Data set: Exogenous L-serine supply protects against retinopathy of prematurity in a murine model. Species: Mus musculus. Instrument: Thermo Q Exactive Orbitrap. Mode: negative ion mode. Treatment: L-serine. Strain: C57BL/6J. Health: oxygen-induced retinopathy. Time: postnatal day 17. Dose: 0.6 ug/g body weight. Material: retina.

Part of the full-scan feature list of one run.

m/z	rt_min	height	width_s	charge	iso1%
231.0975	10.64	1.2e4	26	-	-
224.0221	10.64	1.1e4	7	-	-
132.0553	10.66	1.0e5	20	1	7
107.0430	10.66	5.6e4	18	-	-
150.0658	10.66	3.3e4	26	-	-
175.0611	10.66	2.3e4	23	-	-
172.0613	10.66	2.3e4	17	-	-
202.0720	10.66	1.8e4	22	-	-
134.0456	10.66	1.5e4	13	-	-
100.9843	10.66	1.5e4	107	-	-
325.0336	10.66	1.4e4	12	-	-
486.2154	10.66	1.3e4	20	-	-
131.0349	10.68	9.4e4	12	-	-
145.0128	10.68	7.7e4	9	-	-
120.0553	10.68	4.7e4	26	-	-
134.0345	10.68	3.5e4	18	-	-
164.9850	10.68	1.9e4	6	-	-
644.0296	10.68	1.6e4	12	-	-
684.0498	10.68	1.6e4	12	-	-
205.9936	10.68	1.4e4	8	-	-
261.0274	10.70	5.4e4	9	-	-
324.0925	10.70	1.6e4	8	-	-
156.0553	10.70	1.1e4	26	-	-
121.0506	10.72	6.4e4	18	-	-
132.0288	10.72	6.2e4	9	-	-
163.0611	10.72	5.8e4	18	-	-
92.0241	10.72	5.6e4	18	-	-
157.0506	10.72	4.9e4	23	-	-
371.0695	10.72	3.6e4	8	-	-
189.0768	10.72	2.7e4	16	-	-
144.0553	10.72	2.1e4	17	-	-
160.0501	10.72	1.6e4	22	-	-
196.0614	10.72	1.5e4	8	-	-
96.0554	10.72	1.5e4	18	-	-
183.0662	10.72	1.4e4	12	-	-
185.0818	10.72	1.4e4	23	-	-
116.0240	10.72	1.3e4	8	-	-
229.0831	10.72	1.3e4	13	-	-
204.0877	10.72	1.1e4	30	-	-
145.0505	10.75	1.0e5	18	1	7
131.0348	10.75	8.8e4	5	1	7
122.0345	10.75	5.3e4	16	-	-
148.0501	10.75	5.0e4	17	-	-
133.0505	10.75	4.9e4	18	-	-
171.0662	10.75	4.7e4	17	-	-
136.0502	10.75	4.3e4	18	-	-
118.0397	10.75	4.3e4	18	-	-
186.0770	10.75	4.2e4	18	1	14
90.0085	10.75	4.2e4	16	-	-
82.0398	10.75	4.1e4	18	-	-
159.0663	10.75	4.0e4	18	-	-
81.0445	10.75	3.7e4	18	-	-
105.0445	10.75	3.4e4	18	-	-
108.0190	10.75	3.4e4	9	-	-
124.0502	10.75	3.3e4	18	-	-
149.0454	10.75	2.4e4	17	-	-
190.0719	10.75	2.4e4	26	-	-
162.0659	10.75	2.3e4	23	-	-
95.0238	10.75	2.2e4	20	-	-
146.0709	10.75	2.1e4	23	-	-
68.0129	10.75	2.1e4	12	-	-
187.0612	10.75	2.0e4	24	-	-
198.0771	10.75	2.0e4	22	-	-
177.0766	10.75	2.0e4	33	-	-
203.0924	10.75	1.8e4	5	-	-
213.0880	10.75	1.8e4	22	-	-
138.0658	10.75	1.8e4	20	-	-
106.0198	10.75	1.7e4	16	-	-
93.0081	10.75	1.5e4	9	-	-
173.0819	10.75	1.5e4	26	-	-
84.7108	10.75	1.5e4	8	-	-
158.0457	10.75	1.4e4	19	-	-
146.0345	10.75	1.4e4	14	-	-
161.0818	10.75	1.4e4	28	-	-
97.0394	10.75	1.3e4	9	-	-
201.0768	10.75	1.2e4	14	-	-
160.0613	10.75	1.2e4	10	-	-
165.0768	10.75	1.2e4	26	-	-
78.3852	10.75	1.1e4	19	-	-
212.0928	10.75	1.1e4	26	-	-
211.0724	10.75	1.1e4	17	-	-
191.0924	10.75	1.1e4	17	-	-
318.0289	10.77	1.4e4	16	-	-
184.0616	10.77	1.4e4	24	-	-
78.3849	10.77	1.2e4	10	-	-
152.5332	10.79	1.6e4	19	-	-
366.0664	10.79	1.2e4	14	-	-
167.9958	10.81	8.3e4	8	-	-
404.0128	10.81	4.3e4	5	-	-
103.0387	10.81	4.0e4	9	-	-
149.0326	10.81	1.9e4	25	-	-
503.0744	10.81	1.7e4	8	-	-
79.9561	10.83	4.4e4	8	-	-
197.9864	10.83	2.6e4	7	-	-
425.0368	10.83	2.6e4	7	-	-
214.9675	10.83	1.6e4	8	-	-
423.0212	10.83	1.5e4	5	-	-
114.0764	10.83	1.4e4	7	-	-
407.0263	10.83	1.3e4	8	-	-
71.0126	10.86	4.7e4	27	-	-
397.0783	10.86	2.7e4	8	-	-
217.9726	10.86	1.7e4	5	-	-
147.0601	10.86	1.6e4	13	-	-
203.0522	10.86	1.5e4	7	-	-
259.9834	10.86	1.5e4	8	-	-
328.0572	10.88	3.3e4	19	-	-
136.0059	10.88	3.0e4	7	-	-
382.5490	10.88	2.1e4	11	-	-
399.0937	10.88	1.6e4	8	-	-
766.1058	10.88	1.3e4	11	-	-
239.9605	10.88	1.2e4	5	-	-
241.0106	10.90	9.5e4	7	-	-
165.0390	10.90	8.8e4	24	-	-
419.0665	10.90	2.8e4	14	-	-
75.0075	10.90	2.8e4	27	-	-
164.0372	10.90	2.1e4	19	-	-
383.0454	10.90	2.0e4	13	-	-
83.0126	10.90	1.9e4	19	-	-
152.9790	10.90	1.6e4	17	-	-
116.9581	10.90	1.3e4	42	-	-
111.0074	10.93	9.9e4	18	1	6
101.0231	10.93	9.6e4	26	-	-
182.9954	10.93	4.9e4	13	-	-
401.0560	10.95	3.7e4	13	-	-
515.0544	10.95	3.4e4	13	-	-
272.0877	10.95	2.9e4	20	-	-
533.0645	10.95	1.9e4	13	-	-
223.0446	10.95	1.6e4	28	-	-
630.1104	10.97	1.7e4	7	-	-
562.0349	10.97	1.4e4	15	-	-
99.0074	10.99	8.8e4	21	-	-
94.9626	10.99	1.6e4	15	-	-
684.0823	11.02	1.2e4	14	-	-
121.0393	11.07	4.1e4	18	-	-
146.9959	11.07	2.1e4	10	-	-
481.0488	11.07	1.6e4	14	-	-
173.0917	11.09	1.0e5	12	1	8
195.9906	11.09	8.9e4	8	-	-
152.0008	11.09	7.0e4	8	-	-
136.0318	11.09	3.5e4	9	-	-
401.0046	11.09	3.1e4	15	-	-
267.0711	11.09	1.5e4	15	-	-
345.0093	11.11	1.7e4	15	-	-
154.9458	11.13	9.5e4	9	-	-
141.0655	11.13	7.0e4	9	-	-
90.9701	11.13	3.9e4	68	-	-
194.9384	11.13	1.8e4	8	-	-
177.0389	11.13	1.4e4	11	-	-
232.9234	11.13	1.4e4	7	-	-
174.9533	11.13	1.2e4	7	-	-
217.0815	11.15	8.6e4	7	1	8
194.9043	11.15	7.5e4	8	-	-
196.9928	11.15	3.0e4	15	-	-
188.9611	11.15	2.2e4	12	-	-
168.9797	11.15	2.0e4	5	-	-
94.9962	11.15	1.6e4	40	-	-
117.9273	11.15	1.5e4	11	-	-
266.9387	11.15	1.4e4	7	-	-
110.9839	11.18	8.0e4	15	-	-
259.0213	11.18	2.4e4	8	-	-
431.0896	11.20	2.4e4	14	-	-
163.0233	11.22	2.9e4	27	-	-
88.4880	11.25	3.8e4	20	-	-
250.0199	11.27	8.7e4	8	-	-
123.9901	11.27	6.4e4	6	-	-
300.0478	11.27	5.6e4	18	-	-
286.9768	11.27	4.6e4	25	-	-
78.3835	11.27	3.1e4	20	-	-
134.0407	11.27	3.0e4	6	-	-
124.3858	11.27	2.6e4	11	-	-
83.8189	11.27	2.3e4	7	-	-
90.5214	11.27	1.9e4	6	-	-
79.9689	11.30	7.7e4	21	-	-
88.4887	11.30	5.7e4	26	-	-
183.9693	11.30	4.6e4	12	-	-
254.0327	11.30	4.2e4	20	-	-
574.9831	11.30	4.2e4	19	-	-
279.6669	11.30	4.0e4	22	-	-
69.9176	11.30	3.7e4	24	-	-
78.3827	11.30	3.1e4	9	-	-
89.1182	11.30	2.6e4	15	-	-
89.5825	11.30	2.5e4	13	-	-
67.6378	11.30	2.5e4	13	-	-
69.9154	11.30	2.1e4	9	-	-
271.0594	11.33	8.1e4	16	-	-
119.9748	11.33	7.5e4	6	-	-
124.1057	11.33	5.3e4	16	-	-
293.0412	11.33	3.8e4	14	-	-
574.9690	11.33	2.8e4	12	-	-
92.6897	11.33	2.2e4	8	-	-
69.9429	11.33	2.2e4	24	-	-
241.2163	11.33	2.1e4	10	-	-
134.0420	11.36	5.3e4	18	-	-
115.5773	11.36	5.0e4	21	-	-
234.9772	11.36	4.2e4	12	-	-
78.3538	11.36	4.1e4	19	-	-
187.2152	11.36	3.5e4	22	-	-
521.0319	11.36	3.1e4	26	-	-
81.5468	11.36	2.3e4	24	-	-
87.5221	11.36	2.2e4	6	-	-
